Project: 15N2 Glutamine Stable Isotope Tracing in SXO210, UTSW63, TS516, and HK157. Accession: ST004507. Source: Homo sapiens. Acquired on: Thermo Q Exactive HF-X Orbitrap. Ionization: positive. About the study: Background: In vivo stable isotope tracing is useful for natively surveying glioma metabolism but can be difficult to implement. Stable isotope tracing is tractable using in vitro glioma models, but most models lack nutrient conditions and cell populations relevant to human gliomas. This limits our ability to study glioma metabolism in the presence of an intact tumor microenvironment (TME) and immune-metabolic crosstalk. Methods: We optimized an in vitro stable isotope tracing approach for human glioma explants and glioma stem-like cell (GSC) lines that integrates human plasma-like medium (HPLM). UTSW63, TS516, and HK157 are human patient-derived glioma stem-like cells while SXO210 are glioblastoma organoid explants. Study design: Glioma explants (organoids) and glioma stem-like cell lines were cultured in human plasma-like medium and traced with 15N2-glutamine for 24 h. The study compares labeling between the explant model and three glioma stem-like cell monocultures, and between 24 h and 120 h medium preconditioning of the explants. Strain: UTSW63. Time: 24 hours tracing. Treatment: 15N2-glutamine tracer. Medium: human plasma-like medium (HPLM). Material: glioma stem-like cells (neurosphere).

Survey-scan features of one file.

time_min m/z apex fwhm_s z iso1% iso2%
4.34 212.037 2.0e4 33 - - -
4.37 208.934 7.0e4 104 - - -
4.37 246.889 4.2e4 26 - - -
4.39 212.100 4.6e4 31 - - -
4.39 180.981 2.0e4 27 - - -
4.41 251.053 3.7e4 87 - - -
4.41 137.045 2.4e4 61 - - -
4.41 240.093 1.8e4 7 - - -
4.43 129.065 2.0e4 21 - - -
4.43 200.183 1.9e4 47 - - -
4.43 183.017 1.9e4 35 - - -
4.45 377.144 2.2e4 15 - - -
4.45 143.081 2.1e4 19 - - -
4.45 274.200 2.0e4 17 - - -
4.47 252.048 3.7e4 13 - - -
4.47 128.081 2.2e4 12 - - -
4.47 268.132 2.0e4 28 - - -
4.47 92.057 1.8e4 25 - - -
4.51 128.953 2.1e5 18 - - -
4.51 116.143 7.2e4 77 - - -
4.51 118.068 2.9e4 13 - - -
4.53 518.898 2.3e4 74 - - -
4.53 345.883 2.1e4 39 - - -
4.53 209.068 1.9e4 22 - - -
4.53 182.117 1.8e4 9 - - -
4.53 199.163 1.8e4 12 - - -
4.55 150.112 2.4e5 16 - - -
4.55 405.198 3.3e4 29 - - -
4.55 118.064 2.6e4 7 - - -
4.57 137.058 3.5e4 11 - - -
4.57 212.100 3.5e4 45 - - -
4.57 212.152 2.4e4 66 - - -
4.57 137.065 2.4e4 16 - - -
4.57 311.133 2.2e4 34 - - -
4.57 245.095 1.9e4 9 - - -
4.57 584.353 1.8e4 13 - - -
4.59 85.028 2.8e4 6 - - -
4.59 421.171 2.1e4 21 - - -
4.59 127.073 2.0e4 22 - - -
4.59 108.044 1.8e4 11 - - -
4.61 80.948 1.2e5 125 - - -
4.61 153.090 5.3e4 8 - - -
4.61 125.096 5.2e4 7 - - -
4.61 152.106 3.8e4 9 - - -
4.61 176.037 3.3e4 6 - - -
4.61 275.109 2.8e4 8 - - -
4.63 142.122 2.0e5 8 - - -
4.63 96.921 1.5e5 65 - - -
4.63 124.112 1.0e5 7 - - -
4.63 107.085 7.6e4 11 - - -
4.63 142.116 5.6e4 20 - - -
4.63 82.945 4.9e4 103 - - -
4.63 102.037 4.5e4 9 - - -
4.63 131.016 3.7e4 9 - - -
4.63 179.063 2.0e4 42 - - -
4.63 354.856 2.0e4 71 - - -
4.65 226.083 2.5e5 9 - - -
4.65 85.010 8.1e4 9 - - -
4.65 232.091 5.6e4 9 - - -
4.65 118.065 3.5e4 11 - - -
4.65 135.080 3.4e4 11 - - -
4.65 442.855 2.5e4 6 - - -
4.65 75.054 2.2e4 15 - - -
4.67 248.065 4.6e4 8 - - -
4.67 132.065 4.1e4 29 - - -
4.67 253.127 3.0e4 4 - - -
4.67 112.075 2.8e4 25 - - -
4.69 186.123 9.5e4 75 - - -
4.69 202.216 3.1e4 41 - - -
4.69 94.045 2.7e4 35 - - -
4.69 159.112 2.5e4 13 - - -
4.69 190.071 1.9e4 11 - - -
4.71 205.063 3.7e4 6 - - -
4.71 319.053 3.1e4 41 - - -
4.71 206.066 3.0e4 25 - - -
4.71 143.117 2.0e4 28 - - -
4.71 222.087 2.0e4 29 - - -
4.71 308.008 1.9e4 18 - - -
4.71 75.043 1.9e4 39 - - -
4.73 98.919 5.5e4 88 - - -
4.73 180.101 3.2e4 8 - - -
4.73 140.068 2.8e4 36 - - -
4.73 154.020 2.3e4 6 - - -
4.73 225.042 2.1e4 39 - - -
4.75 115.063 9.2e4 9 - - -
4.75 224.801 5.5e4 13 - - -
4.75 113.071 4.4e4 8 - - -
4.75 277.190 3.1e4 35 - - -
4.75 650.391 3.1e4 21 2 60 -
4.75 212.037 2.2e4 44 - - -
4.77 74.097 1.2e5 15 - - -
4.77 212.175 1.1e5 62 - - -
4.77 185.164 1.0e5 29 - - -
4.77 248.034 3.6e4 21 - - -
4.77 193.094 2.6e4 47 - - -
4.77 179.125 1.8e4 36 - - -
4.79 335.173 4.8e4 5 - - -
4.79 383.003 4.4e4 8 - - -
4.79 211.136 3.5e4 25 - - -
4.79 162.058 2.6e4 7 - - -
4.79 340.011 2.1e4 8 - - -
4.81 121.039 2.8e5 7 - - -
4.81 186.221 4.3e4 20 - - -
4.81 455.183 3.5e4 6 - - -
4.81 329.074 3.2e4 7 - - -
4.81 160.096 3.1e4 36 - - -
4.81 345.048 2.7e4 11 - - -
4.81 131.117 2.0e4 28 - - -
4.83 282.052 2.6e5 9 1 10 6
4.83 280.167 1.3e5 8 - - -
4.83 298.026 7.0e4 9 - - -
4.83 465.142 3.3e4 41 - - -
4.83 465.204 3.3e4 6 - - -
4.83 606.366 2.9e4 40 - - -
4.83 240.881 2.5e4 21 - - -
4.83 149.059 2.4e4 28 - - -
4.83 694.419 2.3e4 18 - - -
4.83 276.179 2.3e4 6 - - -
4.83 391.282 1.9e4 18 - - -
4.83 93.044 1.9e4 7 - - -
4.83 525.142 1.9e4 6 - - -
4.85 367.030 3.9e4 9 - - -
4.85 130.049 3.6e4 5 - - -
4.85 302.055 2.4e4 9 - - -
4.85 223.114 2.0e4 7 - - -
4.85 268.131 1.8e4 39 - - -
4.86 155.081 3.1e4 8 - - -
4.86 672.405 2.2e4 20 - - -
4.86 179.907 2.0e4 25 - - -
4.88 144.065 4.3e4 27 - - -
4.88 152.070 2.1e4 12 - - -
4.90 209.068 2.3e4 14 - - -
4.90 291.048 1.9e4 7 - - -
4.90 337.886 1.8e4 33 - - -
4.92 178.122 1.6e5 49 - - -
4.92 212.100 3.9e4 27 - - -
4.92 292.034 3.1e4 49 - - -
4.92 223.080 2.5e4 33 - - -
4.92 403.178 1.9e4 27 - - -
4.92 180.981 1.8e4 22 - - -
4.94 157.169 1.1e5 52 - - -
4.94 186.033 2.6e4 22 - - -
4.94 102.146 1.8e4 24 - - -
4.96 320.872 5.5e4 67 - - -
4.96 204.044 2.8e4 36 - - -
4.96 297.081 2.7e4 44 - - -
4.96 289.039 1.8e4 7 - - -
4.98 445.163 2.4e4 58 - - -
4.98 383.216 2.3e4 56 - - -
5.00 252.048 3.9e4 29 - - -
5.02 100.021 3.6e4 6 - - -
5.02 207.158 2.6e4 32 - - -
5.02 153.138 2.6e4 28 - - -
5.02 184.056 2.0e4 9 - - -
5.02 264.859 1.8e4 20 - - -
5.02 92.057 1.8e4 35 - - -
5.04 95.060 2.6e5 93 1 7 7
5.04 175.001 1.8e5 8 - - -
5.04 132.101 1.5e5 12 - - -
5.04 158.092 2.4e4 7 - - -
5.04 222.949 2.2e4 105 - - -
5.04 361.857 1.9e4 14 - - -
5.04 210.121 1.8e4 9 - - -
5.06 189.073 1.5e5 11 - - -
5.08 239.148 2.2e4 40 - - -
5.08 345.883 2.1e4 49 - - -
5.10 218.138 8.4e4 9 - - -
5.10 341.016 2.5e4 13 - - -
5.12 124.039 4.3e4 16 - - -
5.12 257.999 3.1e4 22 - - -
5.12 202.963 1.9e4 18 - - -
5.12 199.000 1.9e4 12 - - -
5.12 87.080 1.8e4 45 - - -
5.14 271.073 1.1e5 9 - - -
5.14 304.898 5.6e4 49 1 17 -
5.14 628.379 1.8e4 9 - - -
5.14 127.072 1.8e4 13 - - -
5.16 241.154 1.6e5 11 1 12 -
5.16 139.122 9.0e4 45 - - -
5.16 338.882 6.1e4 32 - - -
5.16 442.856 2.9e4 21 - - -
5.16 128.081 2.5e4 19 - - -
5.16 130.163 2.2e4 11 - - -
5.16 336.846 2.0e4 67 - - -
5.16 114.893 2.0e4 21 - - -
5.16 136.112 2.0e4 26 - - -
5.16 423.859 1.9e4 8 - - -
5.16 534.872 1.9e4 18 - - -
5.18 231.083 6.8e4 8 - - -
5.18 240.206 1.9e4 14 - - -
5.20 115.086 3.7e4 11 - - -
5.22 146.153 1.8e4 27 - - -
5.24 263.109 9.5e4 8 - - -
5.24 229.154 7.9e4 11 - - -
5.24 265.138 3.7e4 9 - - -
5.24 672.406 2.1e4 12 - - -
5.24 188.128 2.1e4 31 - - -
5.26 212.101 2.7e4 25 - - -
5.26 225.042 1.9e4 7 - - -
5.28 148.096 4.7e4 8 - - -
